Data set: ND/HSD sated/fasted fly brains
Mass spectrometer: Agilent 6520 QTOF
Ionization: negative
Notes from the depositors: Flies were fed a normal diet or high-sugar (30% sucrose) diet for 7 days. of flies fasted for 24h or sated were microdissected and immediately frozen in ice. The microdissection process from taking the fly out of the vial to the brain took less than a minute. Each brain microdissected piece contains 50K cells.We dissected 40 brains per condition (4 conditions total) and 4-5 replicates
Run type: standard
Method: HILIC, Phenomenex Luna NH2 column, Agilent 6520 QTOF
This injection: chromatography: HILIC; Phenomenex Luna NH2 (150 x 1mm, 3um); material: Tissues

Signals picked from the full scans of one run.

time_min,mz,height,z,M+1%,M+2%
27.30,236.171,6.1e2,-,-,-
27.31,194.934,1.3e3,-,-,-
27.31,380.977,7.4e2,-,-,-
27.31,390.966,5.4e2,-,-,-
27.33,212.916,1.3e3,-,-,-
27.33,171.139,1.0e3,-,-,-
27.33,256.239,8.7e2,-,-,-
27.33,199.170,7.6e2,-,-,-
27.33,195.036,7.5e2,-,-,-
27.33,494.961,6.6e2,-,-,-
27.33,430.972,6.5e2,-,-,-
27.33,318.152,6.4e2,-,-,-
27.33,394.974,5.6e2,-,-,-
27.35,444.970,9.2e2,-,-,-
27.35,983.990,6.4e2,-,-,-
27.38,440.873,6.5e2,-,-,-
27.40,461.308,7.4e2,-,-,-
27.43,276.878,8.1e2,-,-,-
27.43,199.001,7.5e2,-,-,-
27.43,265.150,7.2e2,-,-,-
27.45,174.059,1.3e3,-,-,-
27.45,150.939,1.1e3,-,-,-
27.45,257.927,1.1e3,-,-,-
27.45,265.146,7.0e2,-,-,-
27.46,289.908,1.3e3,-,-,-
27.46,212.913,1.1e3,-,-,-
27.46,209.068,8.1e2,-,-,-
27.46,196.994,7.7e2,-,-,-
27.46,578.819,6.0e2,-,-,-
27.46,260.919,5.6e2,-,-,-
27.48,293.177,1.6e3,-,-,-
27.48,283.264,1.5e3,-,-,-
27.48,311.171,8.5e2,-,-,-
27.50,253.021,1.3e3,-,-,-
27.50,268.900,9.7e2,-,-,-
27.53,492.798,1.0e3,-,-,-
27.53,330.983,8.2e2,-,-,-
27.53,325.184,8.2e2,-,-,-
27.53,311.166,6.8e2,-,-,-
27.53,368.882,6.7e2,-,-,-
27.55,552.810,1.1e3,-,-,-
27.55,318.890,8.4e2,-,-,-
27.56,330.989,1.1e3,-,-,-
27.56,177.040,9.9e2,-,-,-
27.56,295.886,8.1e2,-,-,-
27.58,476.840,1.4e3,-,-,-
27.58,227.108,6.8e2,-,-,-
27.58,415.877,6.1e2,-,-,-
27.60,330.907,5.7e2,-,-,-
27.60,585.337,5.7e2,-,-,-
27.61,304.168,5.5e2,-,-,-
27.63,295.890,6.8e2,-,-,-
27.63,585.329,6.0e2,-,-,-
27.63,249.976,5.9e2,-,-,-
27.63,367.882,5.9e2,-,-,-
27.65,348.866,6.7e2,-,-,-
27.68,209.934,1.4e3,-,-,-
27.68,413.831,1.3e3,-,-,-
27.68,346.878,9.1e2,-,-,-
27.70,442.866,1.5e3,-,-,-
27.70,285.047,1.4e3,-,-,-
27.70,260.917,5.7e2,-,-,-
27.70,259.919,5.6e2,-,-,-
27.71,285.098,1.3e3,-,-,-
27.71,290.905,9.6e2,-,-,-
27.71,444.868,8.5e2,-,-,-
27.71,435.088,8.4e2,-,-,-
27.71,416.869,5.6e2,-,-,-
27.73,318.888,7.2e2,-,-,-
27.73,367.887,5.7e2,-,-,-
27.73,1015.982,5.5e2,-,-,-
27.75,235.923,7.2e2,-,-,-
27.75,997.015,6.3e2,-,-,-
27.76,247.044,1.2e3,-,-,-
27.76,253.019,1.2e3,-,-,-
27.76,295.893,7.3e2,-,-,-
27.76,477.835,5.5e2,-,-,-
27.78,211.924,9.5e2,-,-,-
27.78,270.932,8.9e2,-,-,-
27.78,290.910,7.7e2,-,-,-
27.78,356.847,5.7e2,-,-,-
27.80,312.985,1.0e3,-,-,-
27.83,983.997,9.1e2,-,-,-
27.83,314.901,5.7e2,-,-,-
27.85,552.816,9.1e2,-,-,-
27.85,346.882,8.8e2,-,-,-
27.85,117.001,6.6e2,-,-,-
27.85,551.772,6.3e2,-,-,-
27.86,116.962,1.1e3,-,-,-
27.86,116.997,6.9e2,-,-,-
27.86,313.906,6.5e2,-,-,-
27.88,365.888,1.4e3,-,-,-
27.88,268.901,1.0e3,-,-,-
27.90,295.889,6.5e2,-,-,-
27.91,209.066,7.9e2,-,-,-
27.91,259.919,7.3e2,-,-,-
27.91,211.929,6.5e2,-,-,-
27.93,706.994,5.5e2,-,-,-
27.95,606.001,5.5e2,-,-,-
27.96,413.829,1.3e3,-,-,-
